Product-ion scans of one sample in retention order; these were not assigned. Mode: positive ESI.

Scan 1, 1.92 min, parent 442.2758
230.1142 100
244.1300 30
213.0887 25
147.0758 11
185.1653 10
70.0676 9
231.1158 8
86.0960 7
173.1286 7
133.0621 6
227.1005 5
233.0681 4
186.1660 3
197.1306 3

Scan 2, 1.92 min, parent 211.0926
168.0691 100
183.0924 48
196.0625 44
169.0712 15
197.0672 10
184.0941 9
181.0747 7
182.0810 6
141.0542 2
193.0815 2

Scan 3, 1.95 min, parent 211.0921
168.0694 100
183.0908 43
196.0634 38
169.0732 23
110.0744 6
197.0717 6
181.0707 4
184.0937 4
193.0755 4
156.0723 3
194.0306 3
118.0507 2
165.0602 2
105.0446 2

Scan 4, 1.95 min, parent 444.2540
230.1147 100
244.1304 90
147.0759 31
173.1293 24
213.0907 18
227.0989 17
245.1294 15
231.1115 14
70.0691 14
133.0626 13
185.1702 12
116.0716 10
169.1343 10
86.0979 10

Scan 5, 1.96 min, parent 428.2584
244.1292 100
147.0755 29
183.1465 11
245.1259 9
130.0547 9
157.1291 7
227.0995 6
217.1173 5
237.1713 5
70.0676 4
155.1263 4
298.8439 3
226.0842 3
191.1207 3

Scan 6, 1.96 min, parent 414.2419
244.1301 100
213.1234 25
147.0773 23
130.0519 15
143.1149 14
70.0676 11
227.1035 10
245.1319 9
86.0982 5
183.1472 4
267.1512 4
105.0642 3
214.1263 3
296.2383 3

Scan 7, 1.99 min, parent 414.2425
244.1306 100
213.1252 47
147.0774 43
227.1044 16
245.1315 13
143.1188 13
86.0977 11
130.0494 11
70.0672 11
214.1263 7
101.0724 5
171.1449 4
155.0789 3
84.0449 3

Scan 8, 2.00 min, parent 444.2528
244.1286 100
173.1315 39
185.1609 31
147.0765 29
230.1127 25
227.0986 23
231.1054 21
130.0510 21
185.0932 16
245.1364 13
215.1425 10
201.1188 10
197.1149 9
167.0865 9

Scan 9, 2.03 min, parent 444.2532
244.1307 100
147.0766 38
173.1284 34
231.0990 31
227.1057 26
245.1309 17
230.1126 16
70.0676 13
186.1092 12
232.0961 12
183.1177 9
155.1104 9
213.0970 9
246.1122 8

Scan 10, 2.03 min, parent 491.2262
229.1562 100
182.0438 54
171.0750 25
244.1318 20
217.1328 16
263.0690 13
341.1833 11
230.1586 11
246.0498 11
176.0353 7
181.0979 7
221.0626 6
120.0849 6
136.0420 6

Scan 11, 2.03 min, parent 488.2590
229.1552 100
341.1794 62
244.1273 46
182.0441 39
70.0676 27
230.1556 25
245.1322 19
217.1375 19
120.0827 18
227.1039 17
171.0772 15
147.0752 14
181.1030 13
126.0555 12

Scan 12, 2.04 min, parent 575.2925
428.2126 100
331.1594 83
217.1348 76
234.1092 35
216.0970 33
429.2105 31
226.1167 30
245.1371 25
269.0821 20
218.1275 20
244.1236 19
344.1869 18
120.0845 17
195.1064 16

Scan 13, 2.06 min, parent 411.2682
213.1234 100
116.0723 18
214.1259 13
70.0664 12
171.1456 11
72.0815 3

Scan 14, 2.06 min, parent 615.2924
247.1110 100
248.1139 14
351.1653 13
369.1718 12
240.1384 10
249.1049 8
222.1207 7
129.1045 6
150.0629 6
323.1732 6
370.1750 5
376.1544 4
70.0660 4
597.2555 4

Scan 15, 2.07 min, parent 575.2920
428.2094 100
217.1315 48
331.1601 29
245.1281 28
226.1131 19
216.0937 16
229.0695 15
218.1350 13
201.1290 13
429.2121 12
197.1233 12
332.1751 11
234.1164 11
424.2465 10

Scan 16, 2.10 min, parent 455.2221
215.1388 100
216.1377 35
245.1124 15
211.1422 12
169.1324 11
195.0845 10
70.0651 10
225.1174 9
201.1254 9
84.0427 8
183.0569 8
209.1026 8
241.0827 7
152.0691 7

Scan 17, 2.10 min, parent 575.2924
428.2128 100
245.1266 69
217.1306 63
226.1178 59
331.1570 58
429.2054 42
120.0796 34
227.1174 29
215.1431 20
342.1797 19
323.1738 16
148.0688 15
218.1350 14
84.0446 14

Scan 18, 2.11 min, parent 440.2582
212.1008 100
229.1522 44
183.1455 39
167.0811 33
184.1056 29
230.1099 28
213.0902 28
211.1411 26
327.1732 26
171.0750 19
196.0649 18
199.1148 18
195.0777 16
214.0908 14

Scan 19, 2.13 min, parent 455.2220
215.1399 100
245.1130 43
195.0733 23
216.1410 23
70.0644 17
169.1355 16
167.0778 14
227.0993 12
84.0457 12
244.1657 10
165.0026 7
241.0809 7
292.1226 7
325.6648 7

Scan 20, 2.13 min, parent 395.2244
155.0915 100
266.1273 72
110.0711 48
249.0981 37
217.1200 34
221.1042 28
322.1754 24
250.1017 23
267.1213 23
301.1497 18
176.0824 16
70.0674 14
363.1711 14
225.1313 13

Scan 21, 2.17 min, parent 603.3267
244.1308 100
197.1297 16
245.1314 14
169.1337 13
136.0787 10
407.1921 8
233.1308 8
261.1249 8
147.0768 8
504.2442 7
227.1030 4
360.1930 3
457.2538 2
361.1951 2

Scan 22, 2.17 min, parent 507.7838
217.1186 100
314.1730 85
474.2098 53
363.1783 39
266.1247 32
475.2118 25
191.0839 25
345.1655 21
473.2313 20
110.0704 17
300.1478 17
346.1552 16
448.2625 16
218.1188 15

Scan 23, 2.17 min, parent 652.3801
314.1723 100
217.1179 41
339.2030 33
208.1079 20
322.1795 17
315.1737 12
321.1947 9
634.3564 8
276.1685 6
181.0981 6
323.1778 6
436.2579 6
213.1215 5
296.1638 5

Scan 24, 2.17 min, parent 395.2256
266.1277 100
155.0944 61
110.0735 53
249.1005 42
217.1161 34
248.1119 29
300.1556 20
314.1673 19
183.1499 19
70.0666 18
120.0787 14
178.1357 14
363.1851 13
199.1062 12

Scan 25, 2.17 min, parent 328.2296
183.1487 100
229.1542 80
116.0728 68
86.0973 60
213.1196 56
208.1097 51
70.0650 31
215.1386 27
181.0949 23
180.1141 22
276.1729 21
185.1656 18
322.1681 16
207.1032 15

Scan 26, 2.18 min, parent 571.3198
230.1127 100
243.1341 31
215.1431 26
231.1157 13
244.1286 12
185.1646 11
331.1521 10
226.1180 10
252.1381 10
197.1326 9
213.0912 8
169.1385 8
347.4227 8
328.1365 7

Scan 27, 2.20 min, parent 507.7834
217.1181 100
314.1715 62
363.1778 37
266.1277 33
474.2142 27
346.1580 25
345.1671 20
155.0938 20
191.0829 20
181.0945 19
235.1191 18
446.2188 16
208.1080 15
491.2338 14

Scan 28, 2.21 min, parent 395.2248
266.1281 100
155.0925 68
110.0717 46
249.1005 27
217.1157 25
363.1687 22
70.0643 21
322.1744 17
166.0622 16
314.1642 15
340.2026 10
358.1495 10
238.1215 10
334.1855 9

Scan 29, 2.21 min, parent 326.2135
229.1528 100
183.1505 83
116.0733 66
208.1018 35
185.1642 25
215.1410 25
146.0260 22
191.0860 22
213.1265 21
322.1652 18
70.0664 17
190.0381 17
230.1521 17
172.0441 16

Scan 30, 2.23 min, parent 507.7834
217.1193 100
314.1718 67
266.1286 49
346.1567 45
363.1763 45
345.1679 39
110.0731 31
474.2159 31
191.0794 28
208.1103 23
473.2164 21
235.1221 19
246.1243 19
155.0931 18

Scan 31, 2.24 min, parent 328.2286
229.1546 100
70.0681 23
213.1239 20
215.1423 18
230.1545 15
116.0673 14
86.0968 11
183.1461 9
169.1303 8
322.1779 7
211.1528 7
209.1188 7
84.0798 7
170.1430 6

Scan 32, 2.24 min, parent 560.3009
217.1171 100
231.0970 39
203.1043 38
245.1118 22
218.1268 13
199.1063 12
330.1944 11
232.0928 7
244.1587 7
212.1003 6
121.9042 6
509.7459 6
70.0676 6
227.1031 6

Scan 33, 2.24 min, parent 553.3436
244.1303 100
211.1427 35
183.1491 16
147.0758 16
245.1301 9
212.1105 7
229.1518 7
201.1190 6
227.1015 6
440.2498 5
213.0882 5
169.1316 5
310.2097 5
70.0646 5

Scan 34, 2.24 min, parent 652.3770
314.1705 100
217.1180 26
339.2031 21
322.1737 15
226.1193 13
634.3470 13
321.1932 12
316.1823 11
391.2346 11
209.0904 9
208.1100 9
315.1739 8
276.1783 7
183.1523 7

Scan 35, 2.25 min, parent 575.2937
428.2151 100
217.1303 78
245.1307 61
120.0826 44
226.1202 39
331.1587 32
218.1332 27
198.1182 22
234.1189 18
429.2124 17
266.1212 16
334.1706 14
332.1798 13
210.1186 11

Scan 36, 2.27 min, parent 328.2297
229.1553 100
215.1378 96
70.0659 17
169.1324 12
230.1507 10
98.0580 9
183.1505 7
190.0329 7
216.1456 6
213.1226 6
208.1054 5
322.1785 5
185.0981 5
299.0866 5

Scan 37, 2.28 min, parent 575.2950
428.2144 100
217.1334 91
331.1594 80
245.1293 76
120.0804 45
429.2166 27
332.1689 23
226.1161 21
198.1182 18
70.0650 17
246.1423 16
314.1380 16
323.1867 16
447.2600 16

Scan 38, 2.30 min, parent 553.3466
244.1317 100
211.1452 32
147.0776 14
245.1319 14
183.1494 13
227.1035 5
310.2133 5
343.1976 4
212.1462 3
130.0503 3
169.1349 3
440.2504 2
70.0668 2
292.2024 2

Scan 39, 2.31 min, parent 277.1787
169.1334 100
211.1473 96
183.1483 90
70.0664 87
84.0460 43
227.1036 40
86.0969 36
244.1306 29
184.1544 26
130.0545 24
98.0643 22
147.0780 18
212.1405 18
115.0872 15

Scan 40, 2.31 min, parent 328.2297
215.1407 100
229.1558 52
70.0674 24
86.0963 16
190.0307 13
169.1350 13
183.1530 9
230.1616 9
216.1481 8
254.1666 7
172.0487 7
134.0130 6
211.1363 6
192.0308 6

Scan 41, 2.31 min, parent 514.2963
284.1254 100
415.2193 77
155.0824 47
243.1325 43
197.1277 23
187.0734 22
383.1912 20
254.1525 15
318.1633 15
302.1358 13
169.1344 12
256.1269 12
416.2230 12
369.2189 11

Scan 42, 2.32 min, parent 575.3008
428.2126 100
217.1294 82
245.1270 59
331.1628 49
226.1174 46
575.3092 20
120.0846 16
332.1584 15
244.1267 15
198.1206 14
410.2029 12
218.1324 12
429.2131 12
323.1714 12

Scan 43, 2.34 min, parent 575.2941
428.2121 100
245.1285 74
217.1311 63
331.1618 57
226.1183 33
429.2180 29
120.0826 24
234.1147 17
216.0972 13
323.1716 11
314.1423 9
84.0460 8
218.1361 7
246.1307 7

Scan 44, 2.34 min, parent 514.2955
415.2179 100
284.1292 70
243.1370 41
256.1288 32
229.1557 28
155.0826 25
318.1566 22
383.1965 21
169.1335 20
369.2061 15
187.0660 15
261.1434 15
159.0745 14
302.1323 13

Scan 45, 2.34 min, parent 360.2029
229.1540 100
230.1579 13
70.0676 12
181.0956 10
183.1516 9
217.1307 8
263.1426 8
201.1142 7
104.0552 7
166.1102 4
110.0544 4
127.0809 4
131.0487 4
102.0486 4

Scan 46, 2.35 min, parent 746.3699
244.1663 100
217.1348 74
682.3594 33
356.1264 32
683.3638 20
226.1533 13
259.0730 12
488.2829 11
245.1606 10
195.0738 9
489.2837 9
129.1025 8
503.2049 8
292.1320 8

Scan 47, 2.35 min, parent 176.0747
159.0694 100
160.0722 19
130.0639 16
158.0618 15
92.0517 13
116.0512 7
120.0443 7
131.0680 5
133.0619 5
174.0981 4
77.0400 4
93.0588 4
103.0490 4
118.0647 3

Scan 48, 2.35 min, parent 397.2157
229.1538 100
143.1196 11
183.1524 10
110.0678 9
266.1212 9
249.1042 7
217.1163 7
171.1171 7
169.0806 6
173.1279 6
155.0951 5
265.1551 5
69.0683 5
275.0959 5

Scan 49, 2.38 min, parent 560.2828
245.1139 100
169.0970 29
246.1166 10
392.1834 10
141.1035 8
120.0826 7
316.1641 5
217.1329 4
298.1510 4
70.0668 4
413.2173 3
148.0577 3
299.1632 2
170.1007 2

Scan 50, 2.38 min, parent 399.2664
229.1553 100
143.1211 18
70.0651 16
155.0785 12
215.1367 10
116.0730 10
230.1574 10
136.0790 7
250.0974 7
157.1329 7
301.1730 7
170.1344 6
328.2236 6
167.0723 6

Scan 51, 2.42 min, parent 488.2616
244.1273 100
341.1829 53
217.1351 42
245.1279 34
233.1225 23
120.0848 17
147.0735 16
261.1292 12
218.1366 11
70.0633 9
211.1434 9
279.1340 9
136.0755 8
374.1978 8

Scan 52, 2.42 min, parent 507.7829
217.1183 100
314.1680 64
110.0723 43
363.1732 36
474.2014 35
266.1222 35
392.1682 23
443.2274 23
345.1671 22
208.1091 19
346.1517 19
328.1719 18
365.1784 17
120.0832 17

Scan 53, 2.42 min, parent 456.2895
357.2147 100
226.1176 70
242.1527 53
340.1869 45
243.1339 43
197.1295 42
260.1599 31
211.1454 29
169.1321 29
198.1263 24
132.1022 20
115.0891 16
70.0679 15
245.1285 14

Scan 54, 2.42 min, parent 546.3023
233.1299 100
261.1232 64
234.1261 21
279.1334 19
262.1264 18
268.1650 13
376.1888 12
116.0733 12
143.1194 10
197.1234 10
171.1085 9
341.1864 9
136.0782 9
70.0653 8

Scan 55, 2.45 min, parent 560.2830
245.1141 100
169.0970 36
141.1035 16
246.1170 9
316.1627 6
217.1290 5
392.1790 5
298.1506 5
120.0792 5
70.0649 4
263.1405 3
229.1508 3
170.1012 3
142.1060 3

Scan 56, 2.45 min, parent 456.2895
357.2084 100
226.1190 84
243.1354 63
242.1519 63
198.1246 52
197.1318 39
260.1615 38
70.0676 33
340.1884 27
101.0723 24
244.1297 22
358.2163 18
115.0889 18
229.1566 17

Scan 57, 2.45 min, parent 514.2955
229.1548 100
230.1570 12
187.0706 11
159.0770 9
72.0829 3
328.2229 3
169.1302 2
132.1042 2

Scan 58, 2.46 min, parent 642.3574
226.1189 100
472.2420 28
355.1685 22
198.1222 16
473.2455 14
375.1855 12
258.1137 10
455.2079 10
338.1312 9
244.1307 8
256.1310 7
454.2176 7
227.1334 6
327.1778 6

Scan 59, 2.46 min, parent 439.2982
326.2041 100
211.1457 99
183.1493 90
229.1557 86
184.1541 27
230.1561 27
327.2108 24
212.1444 21
70.0676 19
197.1325 19
213.1170 18
342.1443 17
86.0967 16
340.1913 14

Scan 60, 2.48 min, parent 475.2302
229.1541 100
171.0747 22
219.0783 19
230.1542 14
183.1461 7
181.0642 5
247.0631 4
378.1910 3
152.1638 3
155.0771 2
403.9249 2
154.0486 2
159.0559 2
264.1595 2

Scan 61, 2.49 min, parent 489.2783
233.1287 100
183.1502 80
261.1229 60
245.1309 55
211.1460 53
136.0757 39
279.1325 34
376.1900 30
116.0721 26
212.1476 20
263.1389 19
184.1521 16
147.0463 13
246.1342 12

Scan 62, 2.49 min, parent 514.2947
229.1557 100
187.0649 14
434.1501 12
296.1726 12
273.1223 10
512.2455 10
215.1277 10
286.1349 10
187.1414 10
251.1572 10
238.1289 9
241.1144 9
255.1833 9
263.1363 9

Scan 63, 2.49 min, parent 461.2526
229.1555 100
263.1405 84
360.1940 49
70.0667 32
104.0541 24
169.1359 20
157.0993 19
197.1242 17
264.1472 17
205.1036 13
170.1288 10
230.1533 10
187.0891 9
195.1153 9

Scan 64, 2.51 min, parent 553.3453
229.1560 100
212.1054 33
325.1872 20
440.2524 17
183.1501 16
211.1465 14
309.1487 14
343.2026 11
230.1601 10
167.0815 9
195.0767 8
70.0661 7
326.1782 7
239.1391 7

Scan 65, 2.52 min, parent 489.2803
233.1299 100
211.1443 76
261.1266 56
183.1487 46
279.1329 33
136.0768 30
116.0714 23
263.1378 23
70.0670 15
234.1319 14
376.1851 14
212.1473 13
86.0968 12
262.1202 10

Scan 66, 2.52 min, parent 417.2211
155.0805 100
127.0880 72
70.0676 17
156.0867 17
120.0841 14
302.1562 9
245.1305 9
274.1611 9
229.1540 8
86.0962 8
116.0735 8
263.1453 8
217.1369 7
186.0792 6

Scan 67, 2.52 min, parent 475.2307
229.1547 100
230.1537 37
219.0816 24
171.0802 19
154.0524 9
248.1103 9
197.1003 8
181.0621 7
255.1120 7
159.0484 6
251.1471 6
257.0908 6
388.1719 6
70.0622 6

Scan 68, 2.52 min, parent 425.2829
211.1447 100
215.1415 67
169.1323 62
197.1296 57
183.1478 49
184.1586 20
116.0757 16
282.2086 13
213.1225 13
198.1302 12
326.1949 11
72.0823 11
70.0645 10
126.1270 10

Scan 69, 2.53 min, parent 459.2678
263.1381 100
360.1928 64
229.1568 50
169.1326 43
361.1959 37
197.1340 27
264.1382 16
247.1101 14
348.1833 12
86.0962 11
147.1118 10
265.1445 9
70.0683 9
126.0555 8

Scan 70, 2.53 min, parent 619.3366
244.1641 100
226.1583 33
376.1696 32
262.1124 22
201.1122 21
147.1092 15
619.3409 15
391.2365 14
357.2083 14
227.1350 12
229.1103 12
465.8095 12
70.0569 11
488.2837 11

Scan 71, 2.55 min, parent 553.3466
229.1549 100
212.1033 35
325.1851 22
309.1482 20
440.2499 17
211.1436 16
230.1575 10
183.1502 9
343.1983 9
184.1077 8
267.1346 8
167.0816 8
326.1754 7
239.1414 7

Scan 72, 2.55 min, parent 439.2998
229.1545 100
326.2077 85
211.1429 48
183.1490 44
327.2110 12
70.0673 12
230.1564 12
116.0731 8
86.0962 7
98.0590 7
212.1459 6
184.1511 5
195.1088 5
126.0563 3

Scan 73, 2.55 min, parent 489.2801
233.1263 100
211.1447 95
261.1249 57
263.1392 56
183.1488 51
234.1318 43
136.0748 42
245.1266 25
229.1538 25
212.1466 20
279.1364 19
70.0679 18
341.1771 15
376.1910 14

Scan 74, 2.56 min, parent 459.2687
263.1399 100
360.1911 56
169.1342 30
197.1256 18
264.1375 12
361.1928 12
98.0594 8
229.1544 8
195.1128 7
198.1356 7
70.0646 7
265.1403 5
72.0817 4
110.0677 4

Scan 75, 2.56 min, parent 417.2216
155.0843 100
127.0907 78
217.1316 29
120.0832 26
263.1420 23
188.0668 19
268.1211 18
274.1564 15
109.0804 14
121.0822 14
301.1292 14
116.0717 13
153.9853 13
187.1066 13

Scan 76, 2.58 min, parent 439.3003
229.1549 100
326.2086 85
183.1501 35
211.1441 28
327.2123 12
230.1569 11
98.0602 10
86.0981 9
70.0677 8
126.0555 5
195.1130 4
212.1508 3
184.1490 3
167.1208 2

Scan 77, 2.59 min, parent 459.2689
263.1401 100
360.1916 72
169.1332 25
197.1294 20
264.1443 14
361.1903 13
98.0585 7
348.1893 6
70.0669 6
198.1340 4
229.1558 4
195.1175 4
294.1802 4
366.2051 3

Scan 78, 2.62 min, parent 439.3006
229.1551 100
326.2076 76
183.1503 62
211.1453 54
70.0658 17
327.2118 10
230.1601 9
86.0952 9
212.1469 7
195.1160 7
98.0617 6
116.0724 6
126.0559 6
184.1515 4

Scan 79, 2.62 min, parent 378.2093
167.0838 100
229.1570 95
212.1038 83
184.1055 69
203.0698 60
309.1432 55
70.0676 50
157.0639 47
125.0700 40
201.1210 35
175.0698 33
86.0958 32
195.0807 26
168.0779 22

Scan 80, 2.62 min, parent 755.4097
229.1546 100
440.2495 74
212.1031 74
167.0806 19
441.2547 17
184.1090 10
230.1571 8
413.2003 8
309.1457 7
213.1053 7
316.1494 7
86.0961 7
527.2498 5
343.1992 5

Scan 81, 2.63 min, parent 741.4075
230.1144 100
512.2885 63
484.2926 55
155.0789 49
337.2190 40
365.2222 38
183.1491 26
513.2890 22
240.1694 21
245.1306 19
252.1290 16
231.1090 16
485.2928 15
217.1340 15

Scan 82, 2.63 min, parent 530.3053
229.1541 100
127.0918 19
286.1803 17
230.1614 15
155.0823 13
217.1304 11
383.2437 11
120.0794 10
384.2267 10
351.1751 7
84.0799 6
141.0648 6
417.2139 6
254.1460 6

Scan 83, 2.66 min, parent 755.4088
229.1554 100
212.1033 55
440.2506 40
230.1509 12
441.2506 10
326.1789 10
183.1520 8
213.0990 8
442.2540 6
527.2505 6
184.1068 6
316.1552 6
343.1890 5
423.2325 5

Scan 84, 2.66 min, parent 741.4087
230.1124 100
484.2894 56
512.2894 55
337.2174 45
217.1316 32
365.2169 31
513.2853 27
399.2056 24
252.1308 18
231.1159 17
155.0829 15
245.1099 15
485.2919 14
224.1382 14

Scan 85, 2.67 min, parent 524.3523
169.1332 100
197.1279 91
310.2156 34
185.1646 31
215.1385 28
170.1374 25
229.1554 22
70.0675 20
213.1523 16
312.1831 16
136.0811 14
198.1359 14
354.7429 13
171.1502 12

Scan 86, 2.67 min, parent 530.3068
229.1540 100
127.0879 31
155.0826 28
245.1231 24
383.2224 19
120.0816 15
286.1765 12
284.1359 12
337.2221 10
268.1589 10
393.2076 10
384.2298 10
274.1554 9
213.1722 8

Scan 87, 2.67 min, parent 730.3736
244.1660 100
226.1561 28
340.1384 19
217.1335 17
488.2871 11
245.1631 10
129.1034 7
360.1824 7
147.1113 6
391.2241 6
246.1740 5
656.3836 5
341.1382 4
359.1502 4

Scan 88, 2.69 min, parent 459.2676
263.1400 100
360.1931 78
169.1327 42
70.0670 25
197.1283 23
264.1428 15
361.1922 9
98.0580 8
126.0580 7
166.0855 5
265.1420 4
158.0614 4
364.2122 4
86.0962 3

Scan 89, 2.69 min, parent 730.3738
244.1674 100
217.1344 28
340.1311 18
226.1550 16
147.1128 13
488.2872 11
245.1618 9
167.0809 8
459.2014 5
489.2879 4
70.0683 4
257.1034 4
218.1387 3
129.1052 3

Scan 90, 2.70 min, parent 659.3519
344.1816 100
227.1060 46
199.1091 27
169.0981 20
141.1005 20
345.1844 16
245.1272 15
659.3438 13
316.1702 12
217.1398 9
326.1761 9
439.2886 8
228.1079 8
385.2142 7

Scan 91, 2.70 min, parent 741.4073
512.2869 100
230.1126 66
365.2203 41
484.2930 39
337.2254 35
594.3229 30
183.1482 30
366.2244 24
244.1266 22
213.0932 22
211.1418 20
513.2846 19
485.2985 18
284.1351 18

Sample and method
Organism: Pseudomonas aeruginosa
Acquired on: microTOF LC
Study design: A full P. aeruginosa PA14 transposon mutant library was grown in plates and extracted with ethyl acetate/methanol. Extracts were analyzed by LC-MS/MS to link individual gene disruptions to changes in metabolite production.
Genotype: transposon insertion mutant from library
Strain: PA14
Extract: ethyl acetate/methanol
Project: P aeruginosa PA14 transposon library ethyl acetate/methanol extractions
